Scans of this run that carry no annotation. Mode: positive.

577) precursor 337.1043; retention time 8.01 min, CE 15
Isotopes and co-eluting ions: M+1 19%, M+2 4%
strong (>30%): 337.1034
medium (5-30%): 86.9851 179.1718 153.8894 65.9071 96.0835 114.1209 266.1577 309.8812 173.9207 230.7451 277.8352 145.8259 148.1843 244.3096 266.1284 295.9302 202.8212 204.9344 279.8711 252.0847 302.9117

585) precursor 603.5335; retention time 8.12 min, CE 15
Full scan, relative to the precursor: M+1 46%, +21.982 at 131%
strong (>30%): 603.5349
medium (5-30%): 147.0786 81.0711 97.0648 495.2357 288.2472 331.0992 184.0692
weak (<5%): 93.0700 351.2175 483.3674 134.1050 264.2675 191.1177 323.9116 342.3067 287.2388 341.3111 423.7533 95.0847 119.0843 602.0008

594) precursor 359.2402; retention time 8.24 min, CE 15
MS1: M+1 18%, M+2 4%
strong (>30%): 359.2407
weak (<5%): 197.0157 129.0620 91.0545 144.0909 119.9554 175.1480 237.8093 321.1469 147.1030 163.0594 257.1288 241.1304 105.0712 135.9804 171.1192 227.8129 136.0064 149.1292 225.0181 131.0865 205.0775

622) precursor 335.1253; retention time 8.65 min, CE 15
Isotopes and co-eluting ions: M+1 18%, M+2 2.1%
strong (>30%): 335.1244
medium (5-30%): 280.6954 138.0562 193.0661 88.0727 293.7816 57.0766 154.9626 152.8134 162.9398 130.1500 134.8661 99.8801 170.9089 80.9993 262.0282 113.9957 196.9712 312.1982 178.1024 184.0843 275.1459

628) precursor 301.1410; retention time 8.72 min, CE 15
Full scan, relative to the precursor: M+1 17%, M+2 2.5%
strong (>30%): 105.0350 165.9786 301.1388 123.1183 152.9026 167.9692 242.8782 128.0616 159.0961 166.9832
medium (5-30%): 216.1731 91.0521 120.0422 154.9390 267.9987 147.0805 210.0445 258.1854 84.0439 132.0908 186.0896 166.0551

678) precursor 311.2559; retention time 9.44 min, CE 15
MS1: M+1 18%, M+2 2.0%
strong (>30%): 311.2535 284.1469 223.1375 117.0696 155.0858 171.0666 98.0593 148.0634 94.0666 196.2082 237.1097 149.0198 141.0532 121.1017 260.2782
medium (5-30%): 139.1126 217.1331 296.1974 95.0610 190.1011 91.0557 154.0587

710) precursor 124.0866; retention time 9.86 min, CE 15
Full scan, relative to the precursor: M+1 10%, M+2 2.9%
strong (>30%): 124.0887 56.0876 94.0644 110.0591

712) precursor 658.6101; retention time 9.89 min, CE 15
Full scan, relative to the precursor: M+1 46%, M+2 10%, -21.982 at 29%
strong (>30%): 658.6112
weak (<5%): 658.9127 658.4017

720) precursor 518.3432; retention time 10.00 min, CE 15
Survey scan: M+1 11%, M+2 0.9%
strong (>30%): 518.3383 237.0342 250.0649 418.2423 137.0945 269.2251 296.1075 306.1266
medium (5-30%): 453.3412 300.9749 319.0766 424.4558 488.1951 502.5030 258.0911

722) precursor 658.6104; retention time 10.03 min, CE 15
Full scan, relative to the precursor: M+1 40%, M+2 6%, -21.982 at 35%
strong (>30%): 658.6107
weak (<5%): 115.1094 644.6288 485.4227 617.1262 280.3212 322.6972 645.7319 459.1138 556.3405 263.8589 224.9913 620.4031 51.9687 162.1458 517.0540 556.7944 612.8528 422.3714 349.1921 489.4644 408.9778

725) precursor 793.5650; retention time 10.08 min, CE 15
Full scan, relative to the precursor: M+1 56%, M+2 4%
strong (>30%): 793.5602 651.5285 603.8948 737.4519 625.5105
medium (5-30%): 198.9763 735.4653 187.0374 637.5344 487.7480 661.9319 313.2749 375.2385 432.1729 680.9940 754.1499 347.2159 235.0947 135.1160 472.3148 670.5970 421.2693

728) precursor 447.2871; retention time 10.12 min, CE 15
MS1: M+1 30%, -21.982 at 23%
strong (>30%): 187.0374 427.3116 350.7535 447.2867
medium (5-30%): 184.0722 306.2198 439.9658 185.0698 409.3111 153.0376 241.9955 306.0530 352.6566 441.9126 423.2767 259.0174 201.1242 112.8500 410.3009 86.0997 166.9554 314.9129

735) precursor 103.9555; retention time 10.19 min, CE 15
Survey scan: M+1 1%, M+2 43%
strong (>30%): 102.2161 63.5458 94.7054

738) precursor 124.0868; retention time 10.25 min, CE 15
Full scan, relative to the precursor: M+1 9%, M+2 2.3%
strong (>30%): 124.0882
medium (5-30%): 67.9056 96.0654

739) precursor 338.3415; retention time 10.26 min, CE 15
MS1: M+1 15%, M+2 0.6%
strong (>30%): 338.3380 67.0547 209.1936 122.0663 299.1609 126.9755 198.1054
medium (5-30%): 151.0382 253.1066 266.1135 223.1152 181.0863 250.9257 129.9517 145.1008 105.0685 112.0344 277.1348

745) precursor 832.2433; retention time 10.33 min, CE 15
strong (>30%): 355.0690 281.0497 282.0502 747.4886 341.0146 266.9980 649.5083 649.5217 221.0819 206.0177 356.0700 184.0717
medium (5-30%): 147.0638 207.0309 416.0396 357.0698 74.0462 415.0366 651.5320 221.0872 316.1724 431.0907

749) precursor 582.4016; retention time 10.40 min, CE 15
strong (>30%): 582.4024
weak (<5%): 157.1009 571.9228 512.4089 394.2677 486.1211 484.6525 500.3427 424.8174 440.7693 131.0492 441.3477 431.1274 442.3306 447.3736 175.8410 437.3302 245.1156 431.6585 255.2314 514.1154 525.3474

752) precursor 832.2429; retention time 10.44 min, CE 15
strong (>30%): 355.0696 281.0498 221.0838
medium (5-30%): 341.0164 356.0687 147.0646 649.5219 267.0005 649.5100 73.0470 357.0674 282.0503 283.0484 603.5302 356.0790 495.5625 747.4866 415.0390 519.7336 120.9656 456.2133 356.0598

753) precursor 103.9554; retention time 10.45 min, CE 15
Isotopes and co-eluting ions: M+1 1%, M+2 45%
strong (>30%): 102.3778 94.0415 96.7453 56.5680 74.3696

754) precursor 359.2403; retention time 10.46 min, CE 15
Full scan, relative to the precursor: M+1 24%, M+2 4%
strong (>30%): 359.2390
medium (5-30%): 91.0536 343.1454 353.8150 263.1178
weak (<5%): 250.8486 301.2229 267.1901 200.9836 119.0836 290.3307 319.1539 306.1857 343.1344 141.0982 203.1400 268.2947 252.1101 305.1579

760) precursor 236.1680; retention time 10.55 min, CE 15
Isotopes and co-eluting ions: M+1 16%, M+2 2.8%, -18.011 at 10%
strong (>30%): 81.0712 194.0958 105.0689 171.0825 195.1011 133.0734 171.0873 136.0828 167.0223 168.1389 193.0873 107.0610 91.0223 182.0726 221.0794
medium (5-30%): 59.0313 145.0761 157.0735 94.0669 108.0825 115.0948 222.1024

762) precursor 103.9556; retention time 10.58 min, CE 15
strong (>30%): 92.9075 87.0771 87.8810 68.0101 75.9395 56.0389 67.9890

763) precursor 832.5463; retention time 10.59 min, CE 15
strong (>30%): 649.5170 355.0699 832.5397 281.0505 120.9651 206.0185 650.5236 221.0842
medium (5-30%): 402.2538 184.0733 265.2506 523.0852 356.0681 568.1587 123.1118 748.4977 627.5281 277.2207 651.5286 747.4925 171.1184 652.5520

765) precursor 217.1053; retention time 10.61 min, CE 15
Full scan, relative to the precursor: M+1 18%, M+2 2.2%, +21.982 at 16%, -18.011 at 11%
strong (>30%): 96.0556 204.0947 202.1192 115.0512 203.1177 134.0998 119.0595 79.0541 131.0716 177.1466 121.0784 150.1101 160.1112
medium (5-30%): 122.0716 175.1018 118.0877 148.0837 173.1072 136.1760 160.0748

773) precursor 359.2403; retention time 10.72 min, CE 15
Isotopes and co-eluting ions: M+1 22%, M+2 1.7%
strong (>30%): 359.2408
medium (5-30%): 276.2954 326.2536 316.0059 344.7495
weak (<5%): 335.1747 295.1829 334.1294 205.8514 286.8496 274.2145 300.7885 158.8555 170.1921 286.1437 288.2370 304.8503 327.1671 335.2845 114.0752 244.1357 287.1225

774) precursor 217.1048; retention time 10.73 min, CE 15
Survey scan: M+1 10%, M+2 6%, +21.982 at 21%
strong (>30%): 135.0916 161.1211 185.0907 177.0527 186.0790 156.0719 173.1266 194.2036 161.1066 143.0724 160.1012 179.1275 139.0282 205.0850 147.0787 121.0723 177.0741 117.0556 140.0515 97.0750

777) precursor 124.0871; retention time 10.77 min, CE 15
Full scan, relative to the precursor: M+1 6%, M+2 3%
strong (>30%): 124.0876 62.0375
medium (5-30%): 77.8865 100.0613 114.8597 75.9653 108.0629 113.8384 83.0581 100.9260 116.0149 65.0882 65.8913 66.8870 85.1211 107.0506 114.9206 84.0433 100.0933 54.9110 69.0134 103.0459

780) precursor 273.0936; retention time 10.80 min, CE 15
strong (>30%): 149.0972 178.0247 214.1233 235.0070 213.0812 199.1060 130.0753 197.1061 122.0834 81.0683 186.1210 259.1056 218.0991 145.1027 124.0863 207.1416 173.1054 110.1087 115.0531
medium (5-30%): 229.1248 207.0993 150.9710

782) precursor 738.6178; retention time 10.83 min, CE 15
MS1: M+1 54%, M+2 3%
strong (>30%): 738.6213
medium (5-30%): 736.4807 206.1173 670.5522 195.1227 392.7466
weak (<5%): 328.7550 285.2486 207.1213 149.1312 400.3932 163.1465 316.2253 327.0134 454.9780 397.2225 472.0759 195.1739 509.9912 194.1166 369.0576 138.0577

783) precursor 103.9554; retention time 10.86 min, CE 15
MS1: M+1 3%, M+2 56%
strong (>30%): 68.5423 69.0321 54.0121

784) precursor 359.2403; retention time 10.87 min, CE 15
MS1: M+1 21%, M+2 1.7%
strong (>30%): 359.2410
medium (5-30%): 268.3006 134.0725
weak (<5%): 319.1487 291.2385 326.9821 329.9662 315.1440 194.0993 271.1320 336.3340 95.0716 217.0511 336.1655 263.1444 318.3972 85.0729

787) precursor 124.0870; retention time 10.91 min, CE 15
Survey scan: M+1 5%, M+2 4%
strong (>30%): 124.0865 82.9844 112.9197
medium (5-30%): 81.0054 83.0604 83.0637 51.0772 72.9612 65.8997 52.9498

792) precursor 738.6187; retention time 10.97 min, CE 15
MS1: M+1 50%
strong (>30%): 738.6175
weak (<5%): 138.0549 206.1192 359.2038 81.0694 119.0857 194.1156 656.1644 178.0835 337.2770 95.0845 335.2599 122.1072 107.0885 705.8005 185.8598 478.1434 596.4030 248.1639 597.5345 137.1319 274.1805

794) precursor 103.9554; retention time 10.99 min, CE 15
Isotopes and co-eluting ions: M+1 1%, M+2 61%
strong (>30%): 74.7691 66.0250

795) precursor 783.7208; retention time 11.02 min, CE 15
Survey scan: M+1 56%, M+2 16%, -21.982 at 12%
strong (>30%): 783.7217
weak (<5%): 184.0730 188.2358 316.3935 525.0892 743.7620 587.5157 647.8828 184.0776 749.2784 767.5922 553.2384 523.2479 374.8589 439.3394 493.8051 138.9921 256.2650 668.7875 415.2220 567.5050 185.0814

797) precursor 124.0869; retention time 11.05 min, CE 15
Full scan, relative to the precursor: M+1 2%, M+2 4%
strong (>30%): 83.0598 57.9360 57.0203 72.9193 112.1142 120.9194 102.9184 50.0757 102.0003
medium (5-30%): 83.9808 112.9781 99.1110

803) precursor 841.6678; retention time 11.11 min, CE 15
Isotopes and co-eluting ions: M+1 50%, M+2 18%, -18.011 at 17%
strong (>30%): 841.6651 573.4896
medium (5-30%): 547.4785 743.4473 554.5855 337.2711 651.5679 547.4594 598.2164 585.6782 185.8795 636.9149 703.6339 599.4974 732.1877 387.9261 601.5247 645.0614 768.1414 827.6898 124.9251 819.5674

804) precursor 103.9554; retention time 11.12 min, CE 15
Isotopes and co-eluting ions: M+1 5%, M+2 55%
strong (>30%): 86.0564 58.5772 70.1855 73.2213 62.2357 51.0628

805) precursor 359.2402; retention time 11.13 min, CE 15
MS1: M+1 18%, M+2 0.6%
strong (>30%): 359.2397
medium (5-30%): 344.6943 209.9174 91.0557 121.0979 148.8946 333.1498 243.1124 285.1833 210.1333 236.1294
weak (<5%): 268.2990

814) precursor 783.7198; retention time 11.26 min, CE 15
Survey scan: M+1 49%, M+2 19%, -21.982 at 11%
strong (>30%): 783.7151 184.0738
medium (5-30%): 783.7309 184.0659 479.8482
weak (<5%): 713.5101 595.0805 533.4459 86.0986 313.1954 255.2093 659.1147 162.9560 766.2711 763.3977 623.5023 631.2137 449.7950 599.4532 377.0371 630.4015 644.0999

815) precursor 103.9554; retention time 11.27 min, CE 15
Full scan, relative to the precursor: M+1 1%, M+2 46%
strong (>30%): 61.0013 55.6390

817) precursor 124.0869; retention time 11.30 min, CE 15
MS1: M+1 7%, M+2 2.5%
strong (>30%): 121.0839 109.9615 99.9185 59.9196 110.0852 56.9361 75.8726 86.0823 109.0780 57.8992 112.9563 65.0636 58.9206 124.0906
medium (5-30%): 50.0063

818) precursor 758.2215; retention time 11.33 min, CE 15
strong (>30%): 281.0515 221.0837 341.0162 184.0723 415.0360 758.2129 147.0665 429.0887 355.0714
medium (5-30%): 185.0770 435.3491 282.0518 342.0207 149.0425 446.1266 460.3701 503.1014 343.0103 207.0332 324.9930 187.0943 299.0604

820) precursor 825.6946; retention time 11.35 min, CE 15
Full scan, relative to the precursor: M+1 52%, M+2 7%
strong (>30%): 825.6939
medium (5-30%): 601.5254 571.4788 570.4669 521.4529 285.2390 149.0966 549.4866 766.4949 95.0869 743.4534 241.0686
weak (<5%): 641.5786 741.4492 221.9863 585.4427 513.2626 532.9716 651.2806 187.1503 783.7833 184.0752

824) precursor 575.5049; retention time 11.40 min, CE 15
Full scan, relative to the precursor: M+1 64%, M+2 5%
strong (>30%): 575.5047
medium (5-30%): 154.1077 428.1916 405.2358 109.1000 336.0183 477.3544 227.1211 359.7557 81.0703 446.5377 189.1627 554.9442 79.0524 91.0535 359.4030 196.1974 123.1160 336.3270 409.2389 277.0085 289.2130

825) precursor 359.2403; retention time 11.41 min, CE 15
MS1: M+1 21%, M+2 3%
strong (>30%): 359.2391
medium (5-30%): 343.9933 120.0920 127.1427 74.0449 343.0182 163.0963 135.1158 127.0496 342.1697
weak (<5%): 275.1149 199.1269 283.0591 76.0613 171.0922

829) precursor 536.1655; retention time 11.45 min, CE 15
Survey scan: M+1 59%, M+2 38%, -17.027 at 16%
strong (>30%): 281.0506 415.0357
medium (5-30%): 326.9655 282.0483 283.0456 147.0670 149.0434 265.0196 226.9044 282.0573 341.0182 205.0158 266.9993 284.0526 207.0328 326.9735 73.0478 343.0204 450.2840 503.1134 329.9550 147.1079

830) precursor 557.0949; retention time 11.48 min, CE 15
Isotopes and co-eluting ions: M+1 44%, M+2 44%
strong (>30%): 300.9711 557.1033 191.1034 493.5053
medium (5-30%): 460.2459 411.7977

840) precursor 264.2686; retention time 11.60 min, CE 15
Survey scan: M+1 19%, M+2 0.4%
strong (>30%): 264.2675
medium (5-30%): 195.0926 109.0866 117.0697 91.0552 122.8836 93.0449 108.0812 118.0532 217.1709 183.1212 208.1070 98.9842 151.0867 94.0674 147.0914

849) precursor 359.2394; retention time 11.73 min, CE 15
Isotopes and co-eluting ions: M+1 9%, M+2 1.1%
strong (>30%): 359.2422
medium (5-30%): 303.1297 321.1708 109.0982 258.8868 179.7921 109.0482 200.0736 261.1182 222.0088 233.2860 261.1748
weak (<5%): 115.0308 214.2173 318.2595 238.1373 315.3168 213.0115

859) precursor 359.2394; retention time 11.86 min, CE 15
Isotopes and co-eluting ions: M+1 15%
strong (>30%): 359.2392
medium (5-30%): 117.0413 328.0971 298.2323 159.1578 261.1418 282.8261 319.2034 107.0859 330.8742 297.1063

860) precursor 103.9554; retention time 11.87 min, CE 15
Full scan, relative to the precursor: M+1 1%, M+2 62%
strong (>30%): 77.0384 91.9432 52.3651

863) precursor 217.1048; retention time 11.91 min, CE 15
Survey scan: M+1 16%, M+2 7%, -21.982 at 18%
strong (>30%): 77.9489 120.0792 190.0963 122.0859 110.0833 151.0332 175.1492 78.0334 175.0984 56.0524 133.0521 137.0852 149.0728 129.0714 134.0599 142.9036

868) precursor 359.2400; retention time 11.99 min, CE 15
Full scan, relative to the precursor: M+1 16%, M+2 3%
strong (>30%): 359.2378 359.2451
medium (5-30%): 325.9196 288.8935 164.1024 72.9395 315.1466 103.8472 316.8029 151.1218 269.0096 306.8273 133.9362 257.8440 271.2554 291.3059

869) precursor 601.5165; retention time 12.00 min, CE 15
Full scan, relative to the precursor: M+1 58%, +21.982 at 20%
strong (>30%): 601.5249 601.5149
medium (5-30%): 106.0729 419.0966 551.1158 107.0859 135.1185 91.0536 463.3422 149.1373 339.2932 586.5850 227.1969 472.1993 177.1649 540.3378 123.1190 245.9330 478.5001 545.4913 137.1330 245.2204

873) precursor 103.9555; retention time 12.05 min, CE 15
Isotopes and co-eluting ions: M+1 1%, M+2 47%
strong (>30%): 53.0201 61.0596 72.8854 57.9766

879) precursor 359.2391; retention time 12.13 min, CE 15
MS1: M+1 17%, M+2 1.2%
strong (>30%): 359.2411
medium (5-30%): 147.0701
weak (<5%): 344.2235 218.1222 329.1570

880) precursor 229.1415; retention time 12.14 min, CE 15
strong (>30%): 132.0495 190.1439 174.1258 185.0849 127.0555 159.0921 229.1413 119.0653 160.1108 141.0717 189.1128 96.0525 214.1580 148.0848
medium (5-30%): 149.0813 186.2231 212.2365 191.1216 100.9237 178.1396 133.0421

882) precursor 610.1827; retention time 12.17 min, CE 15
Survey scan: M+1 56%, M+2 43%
strong (>30%): 355.0692 281.0536 221.0840 267.0006 356.0686
medium (5-30%): 267.9976 281.0467 73.0460 400.9889 357.0668 222.0870 326.9626 285.0098 327.9612 283.0487 357.0746 147.0673 223.0802 489.0479 222.0806 549.5035 610.1752

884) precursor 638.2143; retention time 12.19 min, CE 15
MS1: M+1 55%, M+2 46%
strong (>30%): 178.1687 638.2150 342.3124 358.0172 608.0660 425.2221 433.1762 357.0708 526.1116 270.1189 371.3704 301.0847 514.8904 438.1652 467.4769 585.4908 64.0021 447.1216 57.9541

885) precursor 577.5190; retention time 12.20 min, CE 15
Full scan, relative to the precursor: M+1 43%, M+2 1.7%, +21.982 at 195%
strong (>30%): 577.5255 577.5107
medium (5-30%): 95.0843 380.0435 401.3428 408.6658 556.6398 265.2559 489.2488 197.2502 116.9401 492.8400 136.1171 345.1106 55.9942 120.0027 550.3259 496.3737

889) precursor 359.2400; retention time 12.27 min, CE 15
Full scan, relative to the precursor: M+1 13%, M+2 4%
strong (>30%): 359.2435
medium (5-30%): 185.1152 276.1110 320.0407 295.1806 258.0507 340.2453 80.0488 212.2248 236.1332 313.1994 220.1113 259.1562 74.0967 82.0167

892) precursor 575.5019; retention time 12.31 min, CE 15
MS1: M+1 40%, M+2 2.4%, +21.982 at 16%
strong (>30%): 575.5013 246.8600 444.4069 83.0860 121.1054 413.4543 357.1365 109.1024 467.3315 93.0689 50.9004 460.0644 422.0171 542.5605 572.2284
medium (5-30%): 124.1204 354.0912 506.1700 426.7565 265.2489 468.4746 95.0844

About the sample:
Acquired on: Waters SYNAPT G2-S
